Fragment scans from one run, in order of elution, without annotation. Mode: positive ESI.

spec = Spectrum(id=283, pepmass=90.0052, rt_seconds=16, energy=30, msms=[(42.0338, 226), (68.9935, 130), (77.9988, 999), (78.9990, 68), (82.9965, 227), (87.0040, 688), (88.0041, 70)])

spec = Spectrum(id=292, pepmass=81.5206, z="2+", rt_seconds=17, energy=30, msms=[(42.0339, 165), (49.4993, 267), (53.0386, 61), (53.1513, 52), (56.9647, 385), (58.5046, 686), (61.0074, 299), (62.9902, 49), (67.5100, 471), (70.0126, 999), (76.5151, 70), (79.0179, 818), (79.0544, 55), (84.0041, 56), (88.0229, 49), (90.5258, 103), (109.9646, 45), (142.2367, 47)])

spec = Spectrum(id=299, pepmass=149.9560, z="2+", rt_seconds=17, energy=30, msms=[(72.9373, 165), (76.8222, 85), (90.9032, 112), (97.9688, 279), (108.9611, 200), (113.9636, 948), (114.9713, 90), (116.9656, 97), (122.0598, 89), (122.9690, 84), (126.9720, 255), (130.9669, 116), (131.9297, 999), (136.4623, 460), (139.9816, 408), (141.9586, 155), (145.4673, 182), (167.9765, 113)])

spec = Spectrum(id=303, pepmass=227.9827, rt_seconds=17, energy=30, msms=[(57.0533, 377), (86.0962, 778), (100.1119, 907), (163.9393, 999), (213.2409, 416)])

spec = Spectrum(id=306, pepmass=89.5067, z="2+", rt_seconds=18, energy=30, msms=[(42.0338, 198), (68.9934, 121), (77.9987, 999), (78.5000, 42), (82.9965, 185), (87.0040, 655), (89.5067, 57), (113.9636, 613), (131.9741, 67)])

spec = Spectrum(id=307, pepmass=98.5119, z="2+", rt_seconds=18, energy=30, msms=[(44.6620, 60), (56.9423, 65), (56.9646, 93), (68.9936, 78), (71.0490, 142), (77.9986, 999), (78.9988, 119), (82.9963, 79), (87.0039, 711), (88.0042, 87), (89.5066, 217), (98.5121, 104), (102.1263, 66), (105.6670, 56), (107.9517, 64), (113.9636, 587), (115.3295, 55), (153.0928, 58)])

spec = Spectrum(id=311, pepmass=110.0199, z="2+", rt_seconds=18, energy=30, msms=[(68.9934, 93), (77.9987, 999), (78.5002, 44), (82.9965, 49), (87.0040, 634), (88.0042, 50), (89.5067, 402), (98.5119, 226), (113.9636, 417), (131.9741, 78)])

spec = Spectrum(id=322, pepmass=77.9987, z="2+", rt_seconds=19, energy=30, msms=[(42.0338, 211), (54.5479, 232), (72.9224, 257), (72.9373, 342), (75.4017, 205), (76.0330, 230), (77.9987, 982), (87.0040, 999), (87.8359, 244), (88.4247, 214), (113.9636, 688), (156.0168, 284)])

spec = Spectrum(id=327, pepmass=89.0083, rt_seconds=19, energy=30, msms=[(42.0338, 207), (68.9934, 124), (77.0010, 52), (77.9987, 999), (82.9965, 164), (86.0063, 54), (87.0040, 716)])

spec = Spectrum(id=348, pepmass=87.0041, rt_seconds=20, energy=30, msms=[(42.0337, 480), (43.0179, 765), (44.0494, 387), (45.0335, 619), (46.0652, 716), (69.0337, 440), (69.0699, 780), (70.0651, 362), (77.9988, 999), (87.0040, 399)])

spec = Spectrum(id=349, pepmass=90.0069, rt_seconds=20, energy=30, msms=[(42.0338, 214), (68.9935, 138), (77.9987, 999), (78.9989, 51), (82.9965, 182), (87.0040, 707), (88.0043, 76)])

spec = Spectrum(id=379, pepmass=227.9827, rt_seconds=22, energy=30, msms=[(86.0965, 532), (100.1120, 999), (163.9410, 516)])

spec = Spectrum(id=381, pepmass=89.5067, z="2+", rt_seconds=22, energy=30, msms=[(42.0338, 185), (68.9934, 125), (77.9988, 999), (78.4996, 51), (82.9965, 176), (87.0040, 690), (89.5068, 62), (113.9637, 640), (131.9743, 78)])

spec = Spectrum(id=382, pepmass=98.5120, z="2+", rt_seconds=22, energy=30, msms=[(45.4514, 65), (68.9934, 111), (70.0651, 96), (71.0491, 169), (77.9987, 999), (78.3958, 69), (78.9990, 153), (82.9966, 141), (87.0041, 858), (88.0043, 167), (89.5067, 246), (98.5120, 178), (113.9638, 637), (131.9725, 105), (139.9767, 70), (186.1655, 63)])

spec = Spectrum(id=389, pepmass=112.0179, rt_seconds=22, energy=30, msms=[(42.0338, 114), (70.9418, 93), (78.9989, 40), (79.9967, 358), (88.0042, 141), (89.0019, 999), (90.0005, 46), (98.0072, 110), (100.0140, 62), (101.0110, 45)])

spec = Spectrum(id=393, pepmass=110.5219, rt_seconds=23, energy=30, msms=[(42.0338, 196), (68.9935, 75), (77.9987, 999), (78.9989, 176), (82.9966, 72), (87.0040, 761), (88.0042, 286)])

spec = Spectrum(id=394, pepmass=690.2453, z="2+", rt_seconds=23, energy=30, msms=[(144.0657, 66), (168.0653, 179), (186.0757, 268), (204.0866, 999)])

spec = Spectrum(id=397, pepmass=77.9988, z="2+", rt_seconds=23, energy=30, msms=[(56.5783, 271), (68.7309, 358), (72.9374, 325), (77.9987, 905), (87.0042, 999), (113.9636, 814)])

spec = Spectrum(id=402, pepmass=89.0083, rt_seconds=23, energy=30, msms=[(42.0338, 200), (68.9935, 111), (77.0011, 51), (77.9988, 999), (82.9965, 154), (86.0065, 42), (87.0041, 747)])

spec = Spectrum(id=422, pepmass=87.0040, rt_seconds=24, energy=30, msms=[(43.0179, 944), (44.0495, 408), (45.0336, 603), (46.0651, 999), (59.0491, 622), (69.0332, 657), (69.0694, 865), (73.0608, 372), (77.9988, 678), (80.0564, 370), (85.0074, 495), (87.0040, 484)])

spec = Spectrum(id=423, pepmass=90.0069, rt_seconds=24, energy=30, msms=[(42.0338, 220), (68.9935, 122), (77.9988, 999), (78.9989, 53), (82.9965, 180), (87.0040, 784), (88.0042, 82)])

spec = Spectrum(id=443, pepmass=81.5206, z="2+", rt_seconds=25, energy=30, msms=[(42.0339, 112), (43.0879, 52), (44.6507, 55), (49.4994, 238), (53.0385, 93), (56.9648, 251), (58.5046, 583), (61.0074, 198), (67.5100, 388), (70.0126, 999), (79.0179, 834), (79.0542, 89), (88.0232, 86), (90.5259, 76), (110.1166, 55)])

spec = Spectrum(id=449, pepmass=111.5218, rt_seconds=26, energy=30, msms=[(42.0338, 167), (70.9419, 51), (78.9989, 548), (79.9967, 209), (83.9967, 52), (88.0042, 999), (89.0019, 397), (97.0094, 88)])

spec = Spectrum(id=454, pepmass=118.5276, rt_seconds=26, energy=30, msms=[(58.0650, 48), (59.0729, 115), (72.0808, 999), (73.0841, 49), (76.9330, 134), (107.0197, 46)])

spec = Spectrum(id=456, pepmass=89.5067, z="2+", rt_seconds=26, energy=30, msms=[(42.0338, 191), (68.9934, 123), (77.9987, 999), (78.5004, 45), (82.9965, 216), (87.0040, 670), (89.5066, 52), (113.9635, 607), (131.9740, 71)])

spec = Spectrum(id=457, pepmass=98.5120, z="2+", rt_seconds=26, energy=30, msms=[(56.1199, 47), (57.3677, 51), (67.5071, 45), (68.9935, 90), (70.0652, 63), (71.0493, 118), (77.9987, 999), (78.9989, 74), (82.9966, 111), (87.0040, 728), (88.0042, 131), (89.5067, 232), (98.5120, 155), (113.9635, 499), (126.4479, 45), (131.9741, 109)])

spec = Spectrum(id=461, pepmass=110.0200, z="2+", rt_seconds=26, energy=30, msms=[(68.9934, 99), (77.9987, 999), (78.5000, 51), (82.9965, 49), (87.0040, 667), (88.0042, 47), (89.5067, 408), (98.5119, 239), (113.9635, 433), (131.9741, 79)])

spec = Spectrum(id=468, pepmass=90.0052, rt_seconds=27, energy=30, msms=[(42.0338, 198), (68.9934, 127), (77.9987, 999), (78.9990, 83), (82.9965, 192), (87.0040, 639), (88.0042, 67)])

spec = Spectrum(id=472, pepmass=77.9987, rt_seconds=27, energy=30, msms=[(46.0181, 293), (65.1512, 306), (70.5104, 232), (72.9370, 316), (77.9988, 999)])

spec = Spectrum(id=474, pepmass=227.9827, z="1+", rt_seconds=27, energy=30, msms=[(86.0966, 466), (100.1119, 751), (123.0434, 390), (137.9483, 388), (141.1571, 424), (163.9400, 999), (209.0108, 295)])

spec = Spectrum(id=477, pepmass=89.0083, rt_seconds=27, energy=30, msms=[(42.0338, 221), (68.9934, 120), (77.0011, 86), (77.9988, 999), (82.9966, 186), (86.0061, 45), (87.0040, 684)])

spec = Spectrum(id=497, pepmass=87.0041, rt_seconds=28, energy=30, msms=[(42.0338, 815), (43.0178, 718), (44.0496, 920), (45.0336, 870), (46.0653, 800), (50.0294, 351), (59.0490, 467), (69.0700, 851), (70.0652, 752), (73.9282, 413), (77.9987, 793), (87.0042, 999)])

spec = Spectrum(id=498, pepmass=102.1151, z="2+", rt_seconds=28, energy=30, msms=[(56.9648, 78), (58.0652, 335), (58.5046, 85), (60.0444, 80), (61.0073, 175), (70.0126, 619), (71.0730, 509), (72.0808, 215), (79.0179, 602), (79.5861, 68), (84.0806, 69), (85.0284, 220), (85.0886, 999), (85.5903, 89), (88.0232, 64), (93.6019, 137), (112.1121, 154), (129.1386, 116)])

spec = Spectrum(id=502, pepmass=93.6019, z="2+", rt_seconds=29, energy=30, msms=[(62.0238, 585), (71.0291, 999), (71.0730, 97), (71.5297, 45), (73.5318, 300), (82.0138, 47), (82.5371, 498), (85.0886, 98)])

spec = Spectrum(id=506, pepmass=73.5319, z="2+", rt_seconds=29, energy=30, msms=[(62.0238, 562), (62.5243, 66), (71.0290, 999), (71.5297, 122), (73.5318, 45), (82.0137, 45), (82.5370, 70)])

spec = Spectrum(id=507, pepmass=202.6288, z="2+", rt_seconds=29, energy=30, msms=[(84.0444, 73), (84.0807, 812), (102.0550, 45), (112.1120, 446), (129.1023, 192), (129.1385, 999), (130.0862, 73), (147.1127, 54), (194.1147, 55), (258.1447, 85)])

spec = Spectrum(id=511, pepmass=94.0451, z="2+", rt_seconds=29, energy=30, msms=[(53.0185, 127), (62.0237, 999), (62.5244, 129), (71.0290, 890), (71.5297, 127), (73.5317, 559), (74.0325, 90), (82.0137, 130), (82.5370, 515), (83.0377, 87)])

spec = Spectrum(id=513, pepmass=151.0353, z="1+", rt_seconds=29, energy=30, msms=[(66.0188, 54), (68.9821, 94), (82.0137, 186), (110.0086, 999), (128.0191, 455)])

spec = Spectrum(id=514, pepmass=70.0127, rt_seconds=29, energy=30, msms=[(40.4941, 63), (42.0338, 332), (49.4993, 584), (56.9648, 804), (58.5046, 999), (61.0073, 204), (67.5098, 634), (70.0126, 670)])

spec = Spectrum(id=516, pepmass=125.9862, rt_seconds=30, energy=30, msms=[(84.9596, 999)])

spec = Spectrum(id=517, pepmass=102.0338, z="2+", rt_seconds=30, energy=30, msms=[(49.4993, 75), (56.9647, 96), (58.5045, 78), (61.0072, 537), (70.0125, 999), (70.5144, 43), (79.0178, 402), (81.5205, 78)])

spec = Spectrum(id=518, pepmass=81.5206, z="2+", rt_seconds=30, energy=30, msms=[(42.0338, 551), (62.0236, 208), (62.5243, 806), (63.0039, 149), (63.0225, 812), (67.5220, 155), (68.0203, 130), (71.0290, 248), (71.5298, 999), (72.0089, 291), (72.0278, 937), (74.0326, 180), (74.5304, 138), (83.0380, 292), (83.5358, 299), (84.0113, 190), (84.0442, 435), (84.0806, 308)])

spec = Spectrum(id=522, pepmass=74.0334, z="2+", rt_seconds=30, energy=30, msms=[(42.0338, 79), (53.0185, 97), (62.0238, 999), (62.5243, 160), (63.0225, 135), (67.0216, 189), (71.0291, 970), (71.5297, 147), (72.0278, 133), (82.0137, 170), (82.5372, 49)])

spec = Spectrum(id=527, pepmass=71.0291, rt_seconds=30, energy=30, msms=[(40.9872, 28), (42.0338, 243), (49.4994, 40), (50.5158, 28), (56.9647, 94), (57.0573, 59), (58.5046, 69), (59.0064, 53), (59.5211, 31), (62.0238, 582), (62.5242, 75), (67.0216, 36), (67.5098, 28), (71.0291, 999)])

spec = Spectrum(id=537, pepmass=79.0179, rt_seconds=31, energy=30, msms=[(42.0338, 139), (49.4993, 263), (56.9648, 328), (58.5046, 420), (61.0073, 345), (67.5099, 220), (70.0126, 999), (79.0178, 688)])

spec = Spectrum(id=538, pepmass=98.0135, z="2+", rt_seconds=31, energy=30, msms=[(56.9648, 999)])

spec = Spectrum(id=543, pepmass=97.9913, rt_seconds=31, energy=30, msms=[(56.9648, 999)])

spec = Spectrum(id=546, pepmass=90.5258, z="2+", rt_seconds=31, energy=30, msms=[(42.0339, 75), (49.4993, 97), (56.9648, 143), (58.5046, 82), (61.0073, 745), (67.5099, 53), (70.0126, 999), (79.0179, 386), (88.0233, 40)])

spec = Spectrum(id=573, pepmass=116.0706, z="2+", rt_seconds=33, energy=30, msms=[(70.0651, 992), (84.0807, 65), (116.0705, 999), (175.1189, 101)])

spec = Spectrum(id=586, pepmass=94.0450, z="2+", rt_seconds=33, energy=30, msms=[(53.0185, 72), (62.0238, 822), (62.5243, 96), (67.0216, 69), (71.0291, 999), (71.5297, 125), (73.5318, 412), (74.0327, 72), (82.0138, 104), (82.5370, 588), (83.0378, 96)])

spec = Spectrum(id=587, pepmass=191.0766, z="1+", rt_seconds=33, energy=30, msms=[(122.9244, 9), (191.0765, 999)])

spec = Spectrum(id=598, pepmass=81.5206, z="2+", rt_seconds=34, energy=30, msms=[(40.4940, 40), (42.0338, 177), (49.4994, 215), (56.9648, 400), (58.5046, 552), (61.0073, 234), (67.5098, 472), (70.0126, 999), (71.0291, 48), (76.5152, 68), (79.0179, 971), (88.0233, 125), (90.5257, 48)])

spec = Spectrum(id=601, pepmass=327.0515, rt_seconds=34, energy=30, msms=[(122.9244, 117), (191.0764, 999)])

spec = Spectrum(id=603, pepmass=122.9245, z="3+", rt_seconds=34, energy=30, msms=[(60.0554, 34), (70.0651, 719), (72.0808, 144), (82.0137, 370), (84.0808, 401), (91.0701, 30), (100.0239, 121), (122.9245, 999), (130.0863, 320), (147.1129, 76), (175.1189, 121)])

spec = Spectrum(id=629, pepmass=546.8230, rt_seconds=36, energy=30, msms=[(122.9245, 999), (177.0242, 79), (180.9038, 199), (181.9613, 71), (190.9120, 227), (191.0761, 99), (192.9982, 83), (196.8779, 280), (206.8857, 55), (207.0506, 227), (212.8518, 57), (215.9643, 60), (216.0145, 87), (219.0820, 237), (235.0565, 259), (242.9246, 58), (251.0316, 81), (258.8995, 116)])

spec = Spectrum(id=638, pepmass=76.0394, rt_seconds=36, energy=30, msms=[(58.0651, 8), (76.0393, 999)])

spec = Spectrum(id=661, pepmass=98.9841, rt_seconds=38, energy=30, msms=[(80.9736, 12), (98.9841, 999)])

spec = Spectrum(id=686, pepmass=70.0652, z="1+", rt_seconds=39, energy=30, msms=[(70.0651, 999)])

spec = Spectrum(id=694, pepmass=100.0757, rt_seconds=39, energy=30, msms=[(98.9842, 22), (99.9888, 32), (100.0395, 15), (100.0756, 999)])

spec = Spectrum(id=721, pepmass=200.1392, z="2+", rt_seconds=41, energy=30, msms=[(70.0651, 225), (84.0807, 113), (99.0551, 89), (101.0709, 276), (127.0501, 77), (127.0867, 98), (129.0658, 237), (136.5895, 169), (155.0816, 91), (155.1177, 92), (175.1189, 490), (183.1128, 999), (184.1161, 85), (200.1393, 626), (255.1443, 63), (272.1714, 275), (329.1932, 400), (330.1967, 60)])

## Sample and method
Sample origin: Lacticaseibacillus casei
Instrument: Thermo Orbitrap Exploris 120
Run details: medium: MRS; time: 2 hours; method: positive ion mode, reversed phase; genotype: evolved strain; treatment: hydrogen peroxide oxidative stress; dose: 1.5 mM; material: bacterial cells
Project: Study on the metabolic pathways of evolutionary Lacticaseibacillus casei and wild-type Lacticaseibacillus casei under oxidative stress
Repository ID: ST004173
